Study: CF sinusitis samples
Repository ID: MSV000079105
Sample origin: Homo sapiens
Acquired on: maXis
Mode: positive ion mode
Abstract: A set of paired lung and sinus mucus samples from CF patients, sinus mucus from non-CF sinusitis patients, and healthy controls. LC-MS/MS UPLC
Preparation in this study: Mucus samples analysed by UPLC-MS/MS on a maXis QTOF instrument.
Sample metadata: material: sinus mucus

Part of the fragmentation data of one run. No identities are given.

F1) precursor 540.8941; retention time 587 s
129.990 158
132.107 162
135.004 309
152.976 198
158.966 220
181.083 151
200.951 999
208.947 154
273.187 187
300.879 217
326.858 169
336.941 209
355.274 187
412.840 173
471.355 206
502.497 345
520.577 187
526.442 143
537.555 195
537.617 371
538.605 371
539.300 147

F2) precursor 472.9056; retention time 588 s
135.003 169
158.969 530
173.127 230
200.951 999
201.952 127
217.021 265
226.960 498
230.934 169
242.945 155
265.969 166
270.982 286
336.930 215
356.874 205
398.864 148
415.238 127
417.374 109
470.219 198
470.271 191
470.426 230
470.563 141
471.225 131
471.330 360

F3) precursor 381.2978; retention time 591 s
90.977 376
123.045 180
140.961 428
156.141 390
158.960 248
200.946 368
273.141 571
305.212 225
340.367 999
379.184 158

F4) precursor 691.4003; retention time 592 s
150.127 276
151.129 299
200.952 609
216.922 500
226.954 999
235.133 258
267.171 350
294.942 258
325.201 304
330.904 362
357.205 270
378.936 356
398.852 304
400.878 505
412.913 299
421.928 293
448.842 293
508.860 276
557.411 276
638.862 264
689.524 477
691.400 327

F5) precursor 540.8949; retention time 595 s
123.045 153
130.988 155
132.987 121
135.003 134
150.125 121
153.053 118
158.967 126
159.967 118
181.080 155
195.110 150
200.955 999
226.949 139
264.274 142
265.281 123
265.967 121
270.971 137
271.315 155
282.321 252
336.934 185
391.305 153
492.164 147
537.616 185

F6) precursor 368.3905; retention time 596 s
116.107 999
117.109 588
130.122 372
158.959 500
162.996 480
164.936 480
200.958 450
283.128 186
351.179 558

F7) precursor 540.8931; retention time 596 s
135.004 261
146.979 131
150.127 164
158.966 151
200.953 999
221.059 156
226.950 115
264.263 154
266.060 174
305.170 115
309.161 154
313.882 125
386.243 102
480.852 151
502.501 131
513.427 120
521.595 110
537.584 323
538.345 161
538.587 123
538.623 125
539.268 136

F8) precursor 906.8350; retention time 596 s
158.962 274
184.077 381
200.958 250
226.951 663
283.010 225
286.988 250
362.928 565
430.917 999
432.930 213
434.480 213
487.328 274
498.900 221
536.603 242
539.934 250
565.503 225
651.348 213
658.309 233
683.490 213
696.801 217
698.284 274
844.643 270
904.715 291

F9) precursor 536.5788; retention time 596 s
132.994 137
158.966 249
197.986 229
200.958 352
226.954 149
264.267 157
281.302 114
284.297 126
286.314 175
308.905 137
329.158 146
330.875 123
338.902 149
380.367 134
429.351 137
477.250 146
480.326 109
516.331 126
520.582 149
533.355 143
534.569 120
536.581 999

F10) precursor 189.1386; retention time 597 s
91.053 109
128.062 101
132.084 124
133.072 99
134.096 999
146.938 43
148.112 109
149.123 185
150.122 144
173.111 157
174.095 175
176.133 162
187.123 124

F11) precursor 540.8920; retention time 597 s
135.002 218
150.126 441
158.962 776
174.941 315
197.974 296
199.151 301
200.953 999
201.961 281
226.948 529
230.928 247
268.960 281
270.982 286
284.294 228
336.925 247
502.512 407
537.583 509
538.381 242
538.585 504
538.620 233
539.208 252
539.337 315
539.370 228

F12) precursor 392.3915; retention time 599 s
91.057 429
149.027 252
168.139 999
179.165 259
192.166 340
211.095 414
218.071 377
222.912 303
237.247 289
261.148 437
304.301 481
305.308 385
317.180 592
318.333 318
319.321 318
329.165 355
332.336 392
333.272 496
375.396 392
376.403 363
390.254 326
392.389 880

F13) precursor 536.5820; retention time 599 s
129.986 179
140.952 114
142.936 124
152.138 116
158.969 142
165.089 161
176.072 127
240.921 122
252.069 148
254.285 148
265.966 241
282.288 116
282.324 168
284.301 111
285.305 109
316.918 171
323.216 137
374.987 111
502.822 145
505.839 155
519.542 145
536.583 999

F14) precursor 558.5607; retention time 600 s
131.988 256
134.088 261
135.116 261
137.054 301
150.979 311
176.063 336
216.922 999
218.930 306
222.906 306
226.952 452
236.239 256
240.920 296
262.906 377
280.918 261
303.320 271
308.914 306
312.879 457
330.890 457
330.922 326
357.144 321
493.277 266
558.560 738

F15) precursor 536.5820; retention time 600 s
129.989 128
135.000 102
153.048 108
171.064 94
200.958 252
207.135 104
213.171 84
226.957 158
230.932 108
242.942 84
265.271 104
265.962 184
323.349 100
331.190 92
352.915 80
368.942 90
380.333 238
403.844 104
417.284 112
436.415 88
437.409 126
536.581 999

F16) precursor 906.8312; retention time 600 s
129.961 473
158.969 380
226.956 573
256.955 269
362.926 759
498.913 999
566.904 315
568.811 391
570.802 304
625.104 263
660.819 350
677.856 350
702.782 269
716.311 298
727.551 292
758.860 321
768.597 596
769.622 280
770.760 380
809.678 310
874.605 356
903.675 327

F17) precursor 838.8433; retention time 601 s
124.928 171
184.080 333
226.951 788
227.951 468
234.895 181
287.238 171
294.941 320
362.927 307
363.920 237
364.939 195
430.915 999
431.921 277
498.908 204
575.528 171
623.493 181
624.780 237
631.574 175
652.933 168
659.730 211
693.925 195
777.587 221
835.700 228

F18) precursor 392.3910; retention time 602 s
108.089 999
124.999 793
139.138 666
149.027 666
151.131 919
262.246 539
279.120 523
290.285 777
304.298 761
319.221 618
322.308 222
332.325 618
333.327 666
346.340 650
358.165 618
390.223 729
390.252 666

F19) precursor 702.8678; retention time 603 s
132.989 71
146.983 67
158.967 72
184.074 189
198.079 70
226.954 999
227.954 120
228.957 83
243.945 64
249.186 85
279.080 85
294.941 243
347.923 70
362.928 350
401.348 77
408.332 70
430.913 87
432.309 67
472.834 71
485.467 63
498.800 70
504.528 77

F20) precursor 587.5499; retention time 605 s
135.005 218
151.045 197
158.966 205
208.944 266
226.947 185
227.962 189
243.948 169
244.971 286
245.081 165
262.243 226
272.970 230
313.117 254
356.908 193
426.321 318
437.197 230
451.261 181
452.260 214
568.417 226
576.780 197
585.343 222
585.490 173
587.551 999

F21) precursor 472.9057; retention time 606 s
126.059 50
133.987 378
135.002 311
198.993 470
200.954 999
201.952 495
226.951 260
269.097 420
299.113 529
311.151 269
338.836 294
380.417 67
411.309 285
422.848 252
423.831 269
430.366 344
441.306 260
457.310 311
470.323 369
471.307 285
471.365 487

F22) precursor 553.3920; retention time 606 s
140.973 138
145.965 177
158.965 191
216.921 159
226.258 149
243.955 209
270.971 166
286.042 181
311.295 152
313.181 418
314.190 227
323.170 156
335.715 163
349.223 170
357.898 166
408.388 138
443.365 205
550.203 166
550.632 864
551.357 216
551.473 163
551.635 999

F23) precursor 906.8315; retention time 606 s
135.002 295
158.965 504
226.953 482
228.961 230
243.939 260
294.932 248
348.272 260
362.926 474
364.931 226
381.307 295
430.919 999
498.907 354
566.892 491
607.810 230
634.888 440
669.483 248
678.784 218
679.230 230
692.259 269
762.472 256
768.468 256
768.594 226

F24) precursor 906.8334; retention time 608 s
90.975 228
135.006 272
184.081 307
200.955 480
226.958 307
265.972 351
294.938 302
310.920 223
347.070 257
362.925 999
430.914 801
432.930 242
434.082 247
498.897 425
498.903 277
498.921 381
566.896 500
600.521 252
669.849 223
768.490 232
842.620 242
844.666 247

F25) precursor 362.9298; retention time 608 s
90.974 246
129.993 331
131.004 313
158.964 999
160.972 270
226.954 270
231.071 170
233.062 185
240.057 185
300.171 270
304.173 213
305.212 199
343.191 223
347.222 218
360.440 109
361.173 137

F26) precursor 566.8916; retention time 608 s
107.967 73
123.045 105
129.988 90
134.998 85
158.964 569
163.940 72
176.062 118
226.953 999
227.954 183
230.004 95
233.069 87
256.891 80
281.285 125
282.279 102
290.879 90
294.950 73
310.313 98
311.306 90
322.869 92
385.304 88
398.880 107
564.178 85

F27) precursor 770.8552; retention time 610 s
147.986 197
158.971 271
164.008 268
175.967 228
184.073 791
185.993 160
209.053 166
226.777 157
226.953 999
227.955 154
294.940 240
295.942 163
313.032 151
336.937 154
362.928 762
380.877 177
430.920 317
709.524 177
711.545 240
768.159 157
768.364 157
768.589 214

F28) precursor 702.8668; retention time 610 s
135.005 76
158.965 98
184.074 171
221.198 80
226.953 999
227.953 73
228.949 77
294.937 78
311.279 81
337.270 125
339.286 131
362.924 215
363.929 111
398.841 90
411.316 78
430.920 273
458.874 73
523.546 80
546.353 76
567.303 116
641.456 76
699.497 83

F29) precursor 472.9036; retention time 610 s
104.989 157
107.969 151
129.990 142
135.004 625
158.971 130
200.954 999
201.956 151
226.954 193
246.170 145
256.298 124
270.977 386
334.025 169
336.908 139
336.937 208
339.162 190
362.938 127
370.357 142
406.291 133
471.104 148
471.271 253
471.340 287
471.372 136

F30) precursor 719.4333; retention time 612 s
158.963 302
174.936 131
184.074 164
226.954 402
239.964 133
243.949 213
276.936 168
310.929 133
310.935 208
330.886 124
362.936 218
377.910 157
378.908 129
379.913 124
446.912 187
466.874 150
475.785 147
483.456 143
534.856 168
586.456 129
631.449 138
719.433 999
